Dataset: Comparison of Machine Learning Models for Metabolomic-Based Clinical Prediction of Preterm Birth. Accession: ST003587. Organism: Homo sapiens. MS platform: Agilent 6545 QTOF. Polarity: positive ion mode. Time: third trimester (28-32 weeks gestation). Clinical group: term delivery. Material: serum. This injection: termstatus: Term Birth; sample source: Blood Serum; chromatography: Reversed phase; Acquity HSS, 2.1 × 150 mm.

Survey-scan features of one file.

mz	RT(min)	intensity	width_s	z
154.085	1.33	6.4e2	13	-
241.118	1.33	6.3e2	5	-
260.966	1.35	6.1e2	12	-
259.025	1.35	7.9e2	13	-
337.041	1.37	2.5e3	12	-
217.104	1.37	8.5e2	9	-
264.119	1.37	5.6e2	8	-
131.929	1.38	5.5e2	26	-
199.058	1.40	1.2e3	19	-
238.013	1.40	8.0e2	14	-
269.054	1.42	2.1e3	10	-
209.059	1.42	9.0e2	13	-
85.498	1.42	7.4e2	14	-
114.025	1.42	5.2e2	20	-
94.504	1.43	1.7e3	13	-
131.001	1.43	1.6e3	38	-
156.036	1.43	1.5e3	15	-
219.018	1.44	5.5e2	5	-
112.991	1.45	8.5e2	19	-
133.033	1.45	3.5e3	6	-
188.000	1.45	1.1e3	11	-
191.972	1.46	7.5e2	10	-
240.084	1.46	2.1e3	7	-
224.128	1.47	1.0e3	6	-
137.019	1.47	6.9e2	12	-
66.004	1.48	2.4e3	38	-
215.053	1.49	2.2e3	7	-
90.948	1.49	1.1e3	131	-
117.054	1.49	1.0e3	6	-
228.084	1.49	7.3e2	10	-
143.118	1.49	2.1e3	7	-
211.068	1.49	5.6e2	7	-
215.089	1.50	1.2e3	8	-
249.028	1.51	1.0e3	5	-
176.029	1.51	1.3e3	5	-
291.069	1.51	1.3e3	12	-
162.998	1.51	1.3e3	4	-
98.975	1.51	6.9e2	1	-
228.123	1.51	6.8e2	8	-
251.075	1.51	6.3e2	6	-
